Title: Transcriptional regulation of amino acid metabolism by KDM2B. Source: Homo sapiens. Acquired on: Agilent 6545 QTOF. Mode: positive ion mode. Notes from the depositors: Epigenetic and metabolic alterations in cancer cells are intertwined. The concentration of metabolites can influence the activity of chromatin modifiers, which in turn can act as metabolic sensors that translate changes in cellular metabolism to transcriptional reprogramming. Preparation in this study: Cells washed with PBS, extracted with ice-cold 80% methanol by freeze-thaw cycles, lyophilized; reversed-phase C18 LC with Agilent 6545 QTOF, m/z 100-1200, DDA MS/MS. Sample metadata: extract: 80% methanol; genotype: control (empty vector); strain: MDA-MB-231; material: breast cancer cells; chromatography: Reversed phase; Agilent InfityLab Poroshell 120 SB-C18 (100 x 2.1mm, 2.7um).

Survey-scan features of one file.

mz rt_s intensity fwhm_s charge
188.1277 480 4.0e5 6 1
233.1852 480 3.7e5 6 -
913.4972 480 1.7e5 5 1
285.9438 481 2.6e5 21 3
288.1951 482 2.6e5 211 -
133.0793 483 1.4e6 372 -
179.0633 483 1.1e6 436 -
308.7908 483 1.9e5 6 2
688.2976 484 1.0e6 4 1
257.1377 484 1.6e5 19 -
382.1784 485 4.7e5 4 1
285.6095 485 4.2e5 22 -
410.1736 485 3.7e5 4 1
177.1119 485 2.5e5 4 -
294.9190 485 2.4e5 192 -
212.5983 485 2.0e5 4 -
538.7815 485 1.9e5 4 -
538.5296 485 1.8e5 4 2
239.1272 485 1.6e5 115 -
848.3867 485 7.7e5 4 2
213.1594 486 1.7e5 64 -
258.1516 487 3.0e5 4 2
756.3938 487 3.0e5 3 3
346.1852 487 2.0e5 94 -
368.1631 487 2.1e5 4 1
587.3110 487 2.1e5 3 3
567.7982 487 1.9e5 3 -
567.5481 487 1.9e5 4 2
235.1686 487 1.6e5 115 -
602.3213 489 3.1e5 5 3
238.1068 489 2.1e5 4 -
182.0232 490 4.3e5 4 -
266.1593 491 2.3e5 24 -
481.2114 491 2.2e5 5 1
231.1221 491 1.9e5 12 -
192.1953 492 1.4e6 5 1
599.3455 492 9.3e5 4 2
236.1126 492 6.2e5 5 1
475.2402 492 4.7e5 4 1
264.1438 492 2.9e5 6 -
717.1114 492 2.7e5 4 -
538.9001 492 2.6e5 4 3
807.8475 492 2.5e5 4 2
607.3146 492 2.0e5 4 2
716.8602 492 1.9e5 4 2
419.3147 492 1.3e6 676 1
464.3735 492 5.3e5 432 -
257.1854 492 3.8e5 6 -
529.6155 492 2.1e5 4 3
796.1508 492 1.9e5 4 -
795.9000 492 1.7e5 4 2
269.1375 492 1.7e5 26 -
364.2327 494 2.3e5 17 1
784.6628 494 2.8e5 6 -
840.6396 494 2.7e5 6 -
342.2376 494 1.7e5 4 -
529.2286 495 4.7e5 5 1
784.4629 495 2.0e5 6 -
392.1608 496 5.2e5 4 1
218.1382 496 4.0e5 21 -
905.3032 496 2.3e5 4 -
292.1749 496 2.2e5 54 -
337.1752 496 2.0e5 5 -
451.2543 497 5.1e5 4 1
332.1698 497 2.9e5 20 -
840.7818 497 2.3e5 9 -
358.7119 497 2.2e5 4 2
490.2861 497 1.7e5 5 -
459.2788 498 4.7e5 5 1
226.1586 498 4.4e5 6 -
504.3371 498 3.3e5 5 1
360.2009 498 2.4e5 24 -
520.3129 498 2.2e5 5 -
909.0613 498 1.9e5 4 -
840.7107 498 1.8e5 4 -
1130.5318 498 1.7e5 7 -
649.6176 499 2.5e5 4 -
904.8264 499 1.8e5 4 -
904.6269 499 1.8e5 4 -
909.2630 499 1.7e5 5 -
830.2007 499 3.5e5 6 -
571.2950 500 1.0e6 4 2
313.1544 500 9.5e5 4 1
830.4014 500 3.6e5 6 -
829.9997 500 3.5e5 4 -
1037.2502 500 2.9e5 4 2
830.6012 500 2.4e5 6 -
1036.9995 500 1.9e5 4 2
829.8010 500 1.8e5 4 1
546.3084 501 1.2e6 4 2
745.4000 501 4.9e5 5 3
364.2228 501 3.6e5 4 1
182.1899 501 2.4e5 5 -
249.4937 503 4.3e5 64 -
948.9652 503 4.0e5 5 -
759.3733 503 3.0e5 4 -
859.9219 503 1.8e5 4 2
948.4613 504 1.1e6 4 1
948.2112 504 1.1e6 4 2
758.7713 504 6.6e5 4 -
249.2428 504 5.7e5 61 -
758.9727 504 5.3e5 4 -
947.9620 504 4.0e5 5 -
759.1722 504 4.0e5 4 -
446.7296 504 3.0e5 4 2
758.5729 504 2.4e5 4 1
626.3358 504 2.2e5 5 -
626.7364 504 1.8e5 4 -
626.5364 504 1.7e5 6 -
859.6697 504 1.7e5 4 2
438.2309 504 2.8e5 4 1
585.3126 504 1.9e5 3 3
563.3151 504 1.7e5 4 1
402.1322 505 2.6e5 5 1
684.7838 506 1.3e6 4 2
183.1013 506 5.0e5 7 1
177.9802 506 2.8e5 395 -
693.2993 506 2.3e5 4 2
360.2007 506 2.1e5 4 -
774.1434 506 1.7e5 4 2
692.7816 506 1.6e5 4 -
331.9877 507 8.9e5 95 3
304.1750 507 7.5e5 14 1
276.1434 507 7.0e5 12 1
544.9597 507 2.4e5 5 3
176.1429 507 2.0e5 36 -
249.7443 507 1.7e5 51 -
460.1201 507 2.2e5 6 1
1122.1072 507 1.9e5 5 -
673.6941 507 1.8e5 4 3
139.1114 507 1.6e5 11 -
158.1174 508 5.8e5 5 -
290.1956 508 5.4e5 23 -
192.1226 508 4.5e5 6 -
203.1274 508 2.4e5 8 -
111.0805 508 2.2e5 44 -
201.1115 509 1.9e5 36 -
549.5289 509 1.9e5 4 2
549.7794 509 1.8e5 4 2
344.2534 509 2.3e5 4 -
589.9833 509 1.6e5 4 3
657.7299 510 5.3e5 5 3
493.7999 510 2.2e5 4 -
493.5481 510 2.0e5 4 2
266.1020 510 1.6e5 8 -
86.0605 511 2.5e5 75 -
316.1747 511 1.8e5 15 -
128.1069 512 5.5e5 66 -
534.2877 512 1.9e5 4 3
374.2167 512 1.6e5 55 1
299.6255 512 1.9e5 27 3
109.1014 514 6.4e5 6 -
332.6570 514 2.5e5 59 -
276.1803 514 3.3e5 9 -
549.3121 515 2.9e5 4 2
277.1175 516 2.0e5 4 -
559.7962 516 1.8e5 4 2
332.2057 517 4.2e5 48 -
182.0232 517 4.4e5 21 -
434.2746 517 2.1e5 15 1
406.2423 517 2.0e5 14 1
360.2378 518 2.6e5 15 -
336.2009 518 2.1e5 19 1
113.0961 518 2.1e5 4 -
453.7374 518 2.0e5 4 2
471.2808 519 6.9e5 5 1
269.6562 519 1.7e5 4 2
687.1384 519 6.6e5 4 -
550.1125 519 6.0e5 4 -
686.8865 519 4.2e5 4 2
503.3047 519 4.1e5 4 1
530.2631 519 3.7e5 4 3
458.4279 519 3.3e5 5 3
550.3135 519 3.0e5 4 -
794.8897 519 2.5e5 4 2
548.3637 519 2.3e5 4 -
687.6383 519 2.3e5 5 -
549.9119 520 6.1e5 4 -
549.7119 520 4.7e5 4 1
366.1755 520 2.3e5 4 1
458.2603 520 2.0e5 6 3
529.2657 520 2.0e5 5 -
564.3395 520 1.6e5 4 1
652.3120 521 2.7e5 4 3
155.0699 521 2.1e5 3 -
190.1070 521 2.1e5 5 -
232.1538 522 3.4e5 29 1
320.2064 522 2.2e5 46 1
160.0053 523 2.9e5 95 -
381.0997 524 1.5e6 5 2
350.2067 524 8.6e5 4 1
283.1646 524 2.4e5 3 -
229.1426 524 2.3e5 12 -
120.0807 524 2.1e5 4 -
382.0974 524 2.0e5 4 2
570.5411 524 1.8e5 4 -
761.1941 524 1.7e5 6 1
793.7325 524 2.9e5 5 3
274.2004 525 7.7e5 10 1
344.2535 525 6.0e5 4 1
595.8020 525 5.8e5 4 1
595.5504 525 4.0e5 4 2
330.1905 525 2.1e5 91 -
596.3019 525 2.0e5 4 -
246.1696 526 7.3e5 11 1
276.1433 526 5.1e5 13 1
502.5129 526 3.6e5 4 -
669.3444 526 2.8e5 5 3
502.2620 526 2.6e5 5 2
316.2245 526 2.3e5 7 -
320.1700 526 1.6e5 14 -
366.1755 527 3.8e5 5 1
679.6134 527 1.6e5 4 2
172.9766 528 7.0e5 187 -
143.1065 528 3.1e5 7 -
97.0651 528 2.8e5 242 -
536.8060 528 1.9e5 5 2
659.6540 529 7.2e5 4 3
625.9710 529 1.7e5 4 3
335.1046 529 7.5e5 4 -
160.0423 529 7.3e5 4 -
380.1629 529 6.7e5 4 -
260.1853 529 3.1e5 29 -
346.2218 530 2.0e5 6 1
272.1311 531 4.6e5 4 1
460.1200 533 2.5e5 5 1
409.1427 533 2.4e5 4 1
676.3665 533 2.3e5 4 1
418.2431 533 1.7e5 20 -
583.5591 534 1.0e6 4 2
583.3085 534 9.2e5 4 2
777.4085 534 5.2e5 4 3
272.0332 534 3.3e5 4 -
390.2110 534 1.9e5 38 -
467.0472 534 1.7e5 5 -
284.6647 534 1.2e6 4 2
366.2020 534 7.0e5 4 1
568.3242 534 3.1e5 4 1
240.0073 534 3.1e5 6 -
360.2374 536 2.0e5 8 -
101.0600 536 1.8e5 6 -
127.0389 537 2.5e5 30 -
276.1802 537 2.4e5 3 -
726.9128 537 1.6e5 4 2
697.3730 537 4.0e5 4 2
697.1214 537 2.6e5 4 2
167.0225 537 2.4e5 11 -
145.9896 537 1.6e5 597 -
173.0805 537 1.6e5 6 -
830.4420 538 8.7e5 5 3
907.4914 538 1.9e5 4 2
634.8580 539 3.1e5 5 2
303.2274 539 3.1e5 5 -
634.6076 539 2.2e5 5 2
258.1692 539 5.5e5 6 -
799.7371 539 2.5e5 5 3
259.2379 539 2.3e5 5 2
547.3332 539 2.3e5 5 1
376.2243 540 6.9e5 4 1
644.7971 540 4.5e5 5 2
664.3471 540 3.0e5 4 2
194.1170 541 4.6e5 346 -
364.2326 541 3.2e5 10 1
274.1639 541 2.2e5 40 1
346.1851 541 1.9e5 9 -
238.2006 541 1.6e5 4 -
107.0525 542 4.4e5 5 -
838.4269 542 4.2e5 4 1
774.8889 542 4.0e5 4 -
336.2009 542 3.0e5 12 -
121.0679 542 2.8e5 4 -
481.2114 542 2.6e5 4 1
774.3861 542 2.2e5 5 1
620.1116 542 1.9e5 4 -
619.9116 542 1.7e5 5 -
774.6362 542 3.9e5 4 2
838.1784 542 2.5e5 4 2
130.1589 542 2.1e5 114 -
838.9277 542 1.9e5 4 -
474.7446 543 1.2e6 4 2
129.0909 543 1.6e5 119 -
362.2169 544 3.9e5 16 1
346.2218 544 1.9e5 9 -
996.4987 544 1.6e5 3 2
996.7508 544 1.6e5 5 -
797.6015 544 1.6e5 4 -
94.0654 544 1.9e5 163 -
204.1016 545 9.5e5 4 1
167.0226 545 2.3e5 6 -
699.3563 546 6.1e5 4 2
466.5739 546 5.0e5 4 3
334.1855 546 4.1e5 15 -
536.3098 546 2.9e5 4 1
324.2012 546 1.8e5 11 -
352.2319 547 3.3e5 13 1
381.1104 547 1.8e5 5 1
291.1157 547 7.6e5 4 -
722.8374 548 3.0e5 5 2
714.3239 548 2.7e5 5 2
257.0916 549 2.1e5 4 -
692.9851 549 1.7e5 6 3
236.1488 549 1.6e5 16 -
189.1289 550 8.3e5 6 -
277.1970 550 5.6e5 5 -
233.1902 550 5.2e5 6 -
249.2426 550 4.9e5 28 -
810.1568 550 4.0e5 4 2
648.7272 550 2.8e5 3 -
563.7976 550 2.3e5 5 2
648.5259 550 2.0e5 4 -
149.9970 550 2.0e5 299 -
188.1327 550 2.0e5 3 -
133.1010 551 1.1e6 17 -
190.1796 551 1.1e6 6 -
278.1935 551 9.9e5 6 1
276.0650 551 8.8e5 5 -
107.0858 551 6.4e5 6 -
245.0466 551 5.9e5 5 -
81.0704 551 5.7e5 4 1
261.1004 551 3.8e5 5 -
229.0741 551 3.4e5 4 -
809.9057 551 3.0e5 3 1
94.0417 551 2.7e5 4 -
648.3261 551 2.5e5 3 -
562.2485 551 2.5e5 3 2
209.2006 551 2.3e5 6 -
248.2021 551 2.3e5 3 -
250.1277 551 2.1e5 8 -
360.2374 551 1.9e5 11 1
239.1272 551 1.9e5 94 -
292.2095 551 1.7e5 3 -
344.2538 552 5.6e5 4 1
582.6546 552 2.8e5 6 3
351.1905 552 2.6e5 6 -
215.0695 553 5.7e5 10 -
515.1685 553 3.1e5 6 1
575.2921 553 2.6e5 4 2
562.5000 554 1.6e6 6 -
562.6995 554 1.2e6 6 -
562.0985 554 1.1e6 6 1
703.1220 554 9.5e5 6 -
468.7499 554 3.6e5 6 3
1080.0565 554 2.2e5 4 2
936.1581 554 5.8e5 6 3
536.2943 554 4.4e5 5 2
562.8990 554 4.0e5 6 -
303.2267 554 2.4e5 6 -
468.5825 555 2.3e5 6 3
686.8820 555 1.9e5 5 2
453.3432 556 2.7e5 4 1
133.0793 556 1.3e6 8 -
381.1102 556 1.3e6 6 1
321.5982 556 7.6e5 16 2
761.1936 556 5.2e5 4 1
381.6010 556 4.0e5 4 -
426.1687 556 2.5e5 5 1
155.1063 556 2.3e5 35 -
814.4115 556 1.9e5 3 3
229.1903 556 1.9e5 7 -
176.0931 556 1.6e5 28 -
313.2081 557 1.1e6 4 2
745.7130 557 9.0e5 5 3
117.1023 557 4.2e5 90 -
304.6954 557 2.8e5 4 2
128.1069 559 3.8e5 395 -
103.0756 559 1.0e6 166 -
262.2002 559 3.1e5 7 1
222.2055 559 2.9e5 5 -
758.9183 559 2.6e5 4 -
234.1328 559 1.8e5 46 -
759.1709 559 1.8e5 4 -
729.3527 559 1.7e5 6 3
603.3137 559 1.7e5 4 1
155.1176 561 2.4e5 6 -
360.2002 561 1.8e5 12 -
213.1593 561 1.7e5 22 -
311.1215 562 4.5e5 6 -
515.1678 562 3.4e5 6 1
408.1948 562 2.1e5 4 -
1122.3924 564 2.0e5 4 -
299.1480 564 9.2e5 4 1
316.1748 564 6.6e5 6 1
135.0801 564 4.3e5 4 -
344.2064 564 3.6e5 7 1
86.0969 564 2.2e5 6 -
370.2024 564 1.8e5 6 1
262.1641 565 2.6e5 6 -
228.1589 566 3.8e5 6 -
290.1592 566 2.5e5 53 1
607.3078 566 2.3e5 4 -
503.2674 566 2.2e5 4 3
607.0560 566 2.2e5 4 2
273.2169 566 1.8e5 4 -
632.5695 567 9.2e5 4 2
632.3185 567 6.5e5 4 2
842.7543 567 4.6e5 4 3
202.1434 567 3.5e5 6 -
366.2021 568 1.4e6 4 1
247.2007 568 2.6e5 7 -
184.1330 568 2.3e5 8 -
